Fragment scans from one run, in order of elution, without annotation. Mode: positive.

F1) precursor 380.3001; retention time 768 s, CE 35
249.036(24); 311.912(100)

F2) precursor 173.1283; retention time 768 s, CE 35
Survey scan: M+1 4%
99.006(13); 117.089(16); 127.043(19); 132.060(100); 143.070(14); 149.906(5); 155.090(22); 156.138(10); 160.822(5)

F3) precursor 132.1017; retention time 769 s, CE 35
86.111(100)

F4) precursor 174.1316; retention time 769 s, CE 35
58.986(5); 106.132(5); 114.118(100); 117.011(7); 118.088(17); 128.150(74); 129.110(13); 130.064(12); 132.161(92); 133.151(68); 144.130(23); 145.113(56); 154.126(11); 156.143(73); 157.018(33); 165.039(64)

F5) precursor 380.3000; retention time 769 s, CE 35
249.052(29); 311.934(100)

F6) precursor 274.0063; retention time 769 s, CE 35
135.144(8); 148.978(10); 163.201(8); 165.179(4); 177.205(5); 184.139(6); 185.236(5); 186.165(6); 189.081(7); 191.027(5); 192.175(5); 202.151(21); 204.197(13); 211.822(9); 217.181(18); 218.020(6); 227.044(10); 228.084(62); 229.913(38); 232.189(12); 233.029(45); 239.211(9); 246.166(19); 251.094(15); 255.265(35); 256.109(100); 258.008(7); 258.903(5)

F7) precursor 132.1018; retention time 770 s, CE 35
86.120(100)

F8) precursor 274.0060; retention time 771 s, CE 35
157.111(8); 163.141(29); 168.068(10); 184.221(24); 185.953(13); 189.171(9); 190.907(14); 199.153(13); 203.070(10); 203.826(11); 212.040(45); 214.942(28); 216.189(23); 217.784(12); 226.983(7); 228.127(74); 229.962(90); 233.127(61); 237.814(10); 238.981(8); 242.299(18); 246.007(74); 247.092(22); 250.863(25); 255.231(51); 255.956(100); 257.062(9); 272.081(13)

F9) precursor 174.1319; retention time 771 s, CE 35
59.976(6); 113.045(7); 114.124(55); 118.151(32); 128.123(46); 130.079(9); 132.108(100); 133.057(36); 142.008(13); 143.100(4); 143.962(11); 145.031(55); 146.122(29); 154.167(37); 156.029(59); 157.119(16); 162.159(28); 163.024(38); 165.080(69); 165.893(6)

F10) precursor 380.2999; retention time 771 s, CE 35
249.045(23); 311.922(100)

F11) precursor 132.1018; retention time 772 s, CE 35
86.118(100)

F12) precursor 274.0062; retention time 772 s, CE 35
98.011(4); 132.112(8); 139.968(4); 145.122(7); 176.164(12); 182.183(6); 202.188(27); 203.207(6); 204.128(6); 216.258(8); 217.080(7); 218.013(14); 228.096(60); 229.200(5); 230.087(35); 233.094(100); 234.100(9); 242.274(8); 246.012(24); 246.849(5); 247.837(15); 249.102(4); 251.919(4); 256.167(43); 257.021(6); 258.913(12); 265.101(21)

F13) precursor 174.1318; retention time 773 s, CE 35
85.029(10); 86.109(8); 97.135(17); 99.026(7); 117.928(22); 128.045(38); 133.109(34); 141.973(6); 145.123(100); 146.168(18); 151.035(9); 152.197(8); 155.925(48); 157.096(25); 161.855(29); 165.169(15)

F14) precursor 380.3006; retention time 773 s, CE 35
249.194(15); 311.959(100)

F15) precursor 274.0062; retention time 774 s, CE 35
90.076(5); 130.029(9); 130.963(12); 149.153(7); 171.166(8); 184.066(7); 192.216(8); 199.156(8); 201.166(12); 202.041(31); 204.259(7); 210.209(5); 212.932(10); 216.995(6); 228.064(47); 229.908(30); 231.096(10); 233.029(100); 246.133(45); 248.001(6); 249.214(15); 253.961(15); 256.192(60); 258.048(13); 258.979(7); 262.980(5); 264.805(33); 272.023(8)

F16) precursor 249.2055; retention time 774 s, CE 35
100.991(6); 115.149(29); 117.135(13); 173.019(100); 175.117(16); 202.997(26); 204.942(15); 220.971(13); 231.033(39); 233.051(10)

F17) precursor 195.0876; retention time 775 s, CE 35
138.093(100); 177.104(7)

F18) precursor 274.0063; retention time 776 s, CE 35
145.033(7); 160.883(8); 166.145(8); 174.828(10); 176.954(16); 184.214(8); 202.148(24); 203.051(19); 213.930(7); 215.261(13); 217.093(50); 218.051(7); 219.108(20); 228.115(48); 228.902(12); 230.049(47); 231.933(26); 233.038(100); 234.058(26); 243.120(12); 245.085(12); 246.014(31); 247.844(7); 251.181(26); 256.053(81); 257.075(9); 259.038(31); 272.047(20)

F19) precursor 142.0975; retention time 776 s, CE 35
98.075(100); 114.067(8)

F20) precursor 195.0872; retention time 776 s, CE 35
138.137(100); 177.151(7)

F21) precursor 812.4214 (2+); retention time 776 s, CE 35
666.085(8); 666.941(14); 679.835(7); 680.705(54); 681.474(15); 722.848(7); 723.555(12); 728.042(4); 728.985(6); 736.692(34); 737.331(100); 737.991(34); 788.853(25); 789.656(12); 794.256(15); 802.732(13); 1065.387(4); 1066.597(7); 1067.573(4); 1164.781(8); 1165.582(13); 1166.569(16); 1167.728(5); 1222.565(5); 1223.651(10)

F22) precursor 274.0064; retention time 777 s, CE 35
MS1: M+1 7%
119.141(7); 144.960(8); 146.074(9); 176.073(6); 185.201(13); 185.902(5); 189.011(17); 192.232(6); 204.153(16); 210.171(9); 212.114(10); 216.035(10); 227.977(30); 229.916(34); 232.032(15); 232.956(81); 233.793(7); 235.001(6); 241.077(10); 244.091(4); 246.152(30); 248.060(10); 251.035(14); 255.169(78); 256.156(100); 259.017(27); 271.859(5)

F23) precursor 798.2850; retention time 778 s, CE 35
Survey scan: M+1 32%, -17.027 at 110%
365.884(38); 438.946(17); 484.153(20); 547.935(36); 591.117(14); 609.069(100); 648.557(45); 649.211(56); 737.692(18); 742.793(58); 753.928(58); 762.391(44); 779.736(48); 780.339(29)

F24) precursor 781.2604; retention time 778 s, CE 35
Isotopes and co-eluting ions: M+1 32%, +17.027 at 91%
281.040(22); 392.129(15); 420.336(33); 453.370(21); 458.768(63); 492.495(56); 513.674(11); 589.050(39); 593.728(79); 598.461(20); 600.463(29); 608.291(33); 618.433(20); 633.139(62); 652.341(19); 659.380(17); 693.805(14); 698.156(24); 707.977(55); 708.969(24); 712.479(42); 715.007(54); 726.966(100); 728.941(33); 744.555(45)

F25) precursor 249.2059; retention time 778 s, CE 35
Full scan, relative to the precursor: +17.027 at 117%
114.935(30); 117.143(10); 173.138(100); 175.026(14); 203.071(15); 205.049(6); 220.803(5); 230.964(17); 233.053(6)

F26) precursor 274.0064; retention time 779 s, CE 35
145.136(18); 163.102(15); 166.117(9); 175.220(8); 177.222(10); 185.862(13); 191.106(15); 199.254(9); 201.172(14); 203.216(29); 204.231(23); 212.780(8); 215.101(10); 216.150(8); 217.201(18); 226.881(8); 228.032(27); 229.956(16); 230.861(9); 232.128(21); 233.068(100); 246.108(27); 246.721(8); 249.061(9); 255.282(21); 255.997(95); 257.267(8); 264.975(32)

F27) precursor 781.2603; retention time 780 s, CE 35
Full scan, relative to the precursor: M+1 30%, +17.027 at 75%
310.177(65); 379.809(47); 482.489(47); 620.263(25); 648.658(100); 698.555(48); 739.349(93); 764.769(25); 768.186(85)

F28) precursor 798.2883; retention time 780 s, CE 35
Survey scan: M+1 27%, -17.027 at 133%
417.498(74); 516.013(22); 524.145(27); 532.326(39); 542.243(84); 545.811(51); 557.384(16); 604.602(29); 630.495(29); 648.790(100); 664.125(66); 715.431(41); 720.039(62); 735.983(28); 751.372(47); 752.040(40); 759.794(49)

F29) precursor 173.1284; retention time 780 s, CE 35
99.081(12); 117.058(7); 127.013(14); 130.145(7); 131.991(100); 143.034(11); 145.175(11); 155.090(28); 156.178(4); 163.970(4)

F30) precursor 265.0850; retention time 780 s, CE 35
230.048(31); 247.213(43); 247.990(100)

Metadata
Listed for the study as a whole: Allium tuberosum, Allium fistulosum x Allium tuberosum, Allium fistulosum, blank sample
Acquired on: LTQ-FT (Thermo Fisher Scientific)
Sample: tissue: leaf; cultivar: Nissatonegi; organism: Allium fistulosum
Dataset: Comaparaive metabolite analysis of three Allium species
